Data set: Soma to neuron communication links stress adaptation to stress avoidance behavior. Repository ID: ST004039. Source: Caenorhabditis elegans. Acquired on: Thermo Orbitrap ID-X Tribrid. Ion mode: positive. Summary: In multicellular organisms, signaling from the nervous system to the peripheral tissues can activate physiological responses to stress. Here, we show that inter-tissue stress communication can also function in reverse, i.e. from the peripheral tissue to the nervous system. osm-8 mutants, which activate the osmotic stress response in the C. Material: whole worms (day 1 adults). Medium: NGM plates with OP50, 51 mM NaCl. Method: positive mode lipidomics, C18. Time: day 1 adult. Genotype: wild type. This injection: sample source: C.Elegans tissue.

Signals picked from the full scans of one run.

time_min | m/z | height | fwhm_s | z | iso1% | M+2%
11.39 | 901.6998 | 1.7e5 | 14 | 1 | 57 | -
11.41 | 1492.1312 | 1.1e6 | 9 | 1 | 94 | 48
11.41 | 784.5232 | 3.4e5 | 14 | 1 | 55 | -
11.41 | 871.6892 | 2.9e5 | 12 | 1 | 56 | -
11.41 | 776.5698 | 2.3e5 | 9 | 2 | 87 | -
11.44 | 842.6377 | 2.0e6 | 18 | 1 | 47 | 16
11.44 | 768.5514 | 1.4e6 | 14 | 1 | 48 | -
11.44 | 794.5693 | 1.2e6 | 11 | 1 | 71 | -
11.44 | 746.6056 | 3.4e5 | 11 | 1 | 41 | -
11.44 | 749.6151 | 2.3e5 | 8 | - | - | -
11.44 | 822.5405 | 1.7e5 | 15 | 1 | 59 | 33
11.44 | 455.4095 | 1.7e5 | 8 | - | - | -
11.49 | 804.6221 | 6.7e5 | 15 | 1 | 52 | 18
11.49 | 828.5502 | 3.2e5 | 8 | 1 | 50 | -
11.52 | 864.6225 | 4.2e5 | 8 | 1 | 57 | -
11.52 | 738.5055 | 1.6e5 | 8 | 1 | 37 | -
11.54 | 1448.0686 | 2.3e5 | 9 | 1 | 108 | -
11.54 | 1462.0840 | 2.0e5 | 9 | 1 | 94 | 49
11.57 | 758.6049 | 4.6e5 | 11 | - | - | -
11.57 | 1444.0377 | 2.0e5 | 8 | 1 | 61 | -
11.59 | 816.6221 | 1.9e6 | 12 | 1 | 57 | 14
11.59 | 1486.0841 | 1.0e6 | 9 | 1 | 92 | 46
11.59 | 759.5269 | 3.2e5 | 9 | - | - | -
11.59 | 770.0609 | 2.1e5 | 6 | - | - | -
11.59 | 859.6902 | 1.8e5 | 12 | 1 | 65 | -
11.62 | 845.6736 | 2.6e5 | 11 | 1 | 51 | -
11.62 | 678.5061 | 2.2e5 | 9 | 1 | 41 | -
11.64 | 614.5717 | 3.8e5 | 9 | 1 | 47 | -
11.64 | 1498.0832 | 2.8e5 | 8 | - | - | -
11.67 | 830.6377 | 8.9e5 | 9 | 1 | 55 | 13
11.67 | 795.5702 | 6.3e5 | 9 | - | - | -
11.67 | 751.6190 | 2.5e5 | 8 | 1 | 63 | -
11.67 | 778.5733 | 2.5e5 | 11 | 1 | 51 | -
11.69 | 436.3420 | 4.4e5 | 12 | 1 | 27 | -
11.69 | 750.5430 | 2.7e5 | 9 | 1 | 64 | -
11.69 | 844.5819 | 2.2e5 | 18 | 1 | 45 | -
11.69 | 408.2590 | 1.7e5 | 21 | - | - | -
11.72 | 744.5538 | 1.3e6 | 9 | 1 | 47 | -
11.72 | 782.5695 | 8.6e5 | 11 | 1 | 45 | -
11.72 | 628.5510 | 8.0e5 | 8 | 1 | 41 | -
11.72 | 720.5536 | 6.1e5 | 9 | 1 | 43 | -
11.72 | 604.4933 | 2.8e5 | 9 | - | - | -
11.72 | 302.1961 | 2.2e5 | 24 | - | - | -
11.72 | 747.6003 | 1.9e5 | 8 | 1 | 49 | -
11.72 | 413.2659 | 1.6e5 | 12 | - | - | -
11.74 | 818.5665 | 1.2e6 | 11 | 1 | 48 | -
11.74 | 644.6188 | 1.2e6 | 9 | 1 | 39 | -
11.74 | 690.5067 | 9.8e5 | 9 | - | - | -
11.74 | 854.6374 | 7.9e5 | 11 | 1 | 61 | 18
11.74 | 621.5427 | 6.1e5 | 8 | 1 | 52 | -
11.74 | 642.6029 | 4.1e5 | 8 | 1 | 38 | -
11.74 | 796.5356 | 2.0e5 | 9 | 1 | 54 | -
11.74 | 547.3993 | 1.8e5 | 9 | 1 | 36 | -
11.74 | 1407.0973 | 1.7e5 | 6 | - | - | -
11.77 | 671.5932 | 1.4e6 | 8 | 1 | 50 | 13
11.77 | 1409.1169 | 9.5e5 | 8 | 1 | 94 | 46
11.77 | 451.4872 | 6.6e5 | 8 | 1 | 34 | -
11.77 | 856.5818 | 4.3e5 | 11 | 1 | 54 | -
11.77 | 792.5518 | 3.8e5 | 12 | 1 | 61 | -
11.77 | 1431.0979 | 2.9e5 | 6 | 1 | 101 | 67
11.77 | 828.6218 | 2.6e5 | 9 | 1 | 49 | -
11.79 | 656.5822 | 1.7e6 | 11 | 1 | 44 | -
11.79 | 635.5218 | 1.6e6 | 9 | 1 | 47 | 9
11.79 | 1243.0992 | 1.1e6 | 8 | 1 | 90 | 46
11.79 | 700.6448 | 1.1e6 | 9 | 1 | 50 | 18
11.79 | 1447.1327 | 5.2e5 | 8 | 1 | 102 | -
11.79 | 1397.1182 | 4.5e5 | 8 | 1 | 72 | 50
11.79 | 714.6603 | 4.3e5 | 8 | 1 | 36 | -
11.79 | 1226.0729 | 3.9e5 | 6 | - | - | -
11.79 | 686.6293 | 2.2e5 | 8 | 1 | 46 | -
11.79 | 1385.1181 | 2.2e5 | 9 | 1 | 58 | -
11.79 | 1248.0546 | 2.1e5 | 6 | 1 | 71 | -
11.79 | 1392.0736 | 1.9e5 | 6 | 1 | 68 | -
11.79 | 672.6135 | 1.6e5 | 9 | - | - | -
11.82 | 405.4453 | 1.1e6 | 8 | 1 | 32 | -
11.82 | 732.5539 | 1.0e6 | 11 | 1 | 49 | 12
11.82 | 1421.1171 | 9.0e5 | 8 | 1 | 92 | 61
11.82 | 1388.1277 | 5.8e5 | 9 | 1 | 91 | 50
11.82 | 892.6531 | 3.4e5 | 12 | 1 | 64 | -
11.82 | 423.4559 | 3.0e5 | 9 | - | - | -
11.82 | 1469.1254 | 2.4e5 | 17 | 1 | 89 | -
11.82 | 1359.1026 | 1.6e5 | 8 | 1 | 71 | -
11.85 | 1499.1750 | 3.7e5 | 11 | - | - | -
11.85 | 1443.1016 | 3.0e5 | 9 | 1 | 80 | 65
11.85 | 840.7171 | 2.4e5 | 9 | 1 | 42 | -
11.85 | 1365.1395 | 1.7e5 | 6 | - | - | -
11.87 | 811.6658 | 1.6e6 | 12 | 1 | 45 | 11
11.87 | 830.5666 | 1.2e6 | 11 | 1 | 52 | -
11.87 | 866.6377 | 9.8e5 | 9 | 1 | 48 | -
11.87 | 753.5777 | 4.0e5 | 11 | 1 | 52 | -
11.87 | 753.6702 | 2.1e5 | 8 | - | - | -
11.87 | 854.7327 | 1.8e5 | 8 | 1 | 61 | -
11.90 | 680.5247 | 1.1e6 | 9 | 1 | 40 | 10
11.90 | 751.6010 | 2.2e5 | 9 | - | - | -
11.92 | 819.5863 | 2.3e5 | 6 | - | - | -
11.92 | 794.6053 | 1.8e5 | 9 | 1 | 61 | -
11.95 | 630.5094 | 3.2e5 | 9 | 1 | 37 | -
11.97 | 582.4727 | 1.8e5 | 6 | - | - | -
12.00 | 832.5821 | 1.8e6 | 12 | 1 | 56 | -
12.00 | 868.6533 | 1.7e6 | 14 | 1 | 54 | 17
